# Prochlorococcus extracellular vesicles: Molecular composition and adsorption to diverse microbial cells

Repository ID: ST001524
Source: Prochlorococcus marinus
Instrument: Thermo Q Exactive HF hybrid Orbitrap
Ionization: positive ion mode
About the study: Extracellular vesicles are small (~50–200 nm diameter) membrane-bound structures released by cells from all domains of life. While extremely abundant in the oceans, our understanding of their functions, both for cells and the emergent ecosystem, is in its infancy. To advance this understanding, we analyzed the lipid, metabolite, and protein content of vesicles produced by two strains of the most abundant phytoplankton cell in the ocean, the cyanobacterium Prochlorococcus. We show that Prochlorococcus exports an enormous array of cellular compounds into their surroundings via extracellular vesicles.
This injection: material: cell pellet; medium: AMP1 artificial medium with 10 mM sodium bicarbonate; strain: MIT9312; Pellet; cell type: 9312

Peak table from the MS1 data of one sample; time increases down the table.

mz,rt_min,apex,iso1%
129.077,22.20,2.1e5,-
153.077,22.20,1.9e5,-
654.780,22.20,1.4e5,39
103.051,22.20,8.7e4,-
182.092,22.20,8.1e4,-
102.075,22.20,7.5e4,-
522.835,22.20,7.3e4,-
694.771,22.20,6.8e4,-
762.742,22.20,6.8e4,-
87.067,22.20,5.9e4,-
137.082,22.22,5.1e5,-
128.082,22.22,3.4e5,-
614.793,22.22,1.1e5,-
588.807,22.22,1.1e5,-
720.753,22.22,9.5e4,-
760.742,22.22,8.8e4,-
866.705,22.22,6.9e4,-
144.077,22.23,2.6e5,-
826.721,22.23,1.2e5,-
102.055,22.23,9.2e4,-
667.774,22.23,6.2e4,-
784.735,22.23,5.7e4,-
137.984,22.25,5.3e5,-
179.010,22.25,2.5e5,-
87.092,22.25,2.5e5,-
128.118,22.25,2.3e5,-
129.066,22.25,1.6e5,-
142.948,22.25,9.6e4,-
164.093,22.25,9.0e4,-
86.084,22.25,8.4e4,-
151.087,22.25,7.7e4,-
191.104,22.25,7.1e4,-
689.763,22.25,6.7e4,-
156.077,22.26,1.7e5,-
191.028,22.26,9.8e4,-
155.081,22.26,9.0e4,-
231.950,22.26,7.4e4,-
203.956,22.28,5.8e5,-
111.056,22.28,5.1e5,-
152.082,22.28,3.1e5,-
149.082,22.28,3.1e5,-
177.976,22.28,2.4e5,-
99.075,22.28,2.4e5,-
108.056,22.28,1.9e5,-
138.103,22.28,1.8e5,-
127.062,22.28,1.7e5,-
150.001,22.28,1.3e5,-
215.973,22.28,1.2e5,-
536.165,22.28,1.1e5,-
146.926,22.28,7.7e4,-
174.946,22.28,7.6e4,-
159.113,22.28,7.4e4,-
230.916,22.28,6.6e4,-
252.916,22.29,3.8e5,-
114.067,22.29,3.4e5,-
250.892,22.29,3.3e5,-
136.950,22.29,2.9e5,-
148.967,22.29,2.5e5,-
164.930,22.29,2.1e5,-
162.929,22.29,1.3e5,-
156.138,22.29,1.3e5,-
94.546,22.29,1.2e5,-
155.093,22.29,1.1e5,-
168.077,22.29,1.0e5,-
224.912,22.29,7.9e4,-
312.892,22.29,7.8e4,-
229.968,22.29,7.3e4,-
227.970,22.31,5.2e5,-
100.051,22.31,4.7e5,-
102.067,22.31,4.2e5,-
214.939,22.31,4.2e5,-
141.066,22.31,1.9e5,-
170.093,22.31,1.4e5,-
126.078,22.31,9.9e4,-
188.960,22.31,9.6e4,-
294.924,22.31,7.9e4,-
386.875,22.31,7.3e4,-
308.886,22.32,6.4e5,-
530.815,22.32,5.7e5,32
184.920,22.32,2.9e5,-
163.133,22.32,2.4e5,-
163.996,22.32,2.4e5,-
202.180,22.32,1.3e5,-
102.034,22.32,1.2e5,-
139.061,22.32,9.5e4,-
242.914,22.34,3.2e5,-
96.056,22.34,2.2e5,-
356.856,22.34,1.6e5,-
129.332,22.34,1.5e5,-
352.876,22.34,1.2e5,-
396.848,22.34,1.2e5,-
131.082,22.34,1.2e5,-
334.874,22.34,1.1e5,-
542.857,22.34,1.1e5,-
400.889,22.34,1.1e5,-
414.850,22.35,3.9e5,-
637.782,22.35,1.8e5,-
454.842,22.35,1.8e5,-
348.878,22.35,1.4e5,-
266.929,22.37,6.2e5,-
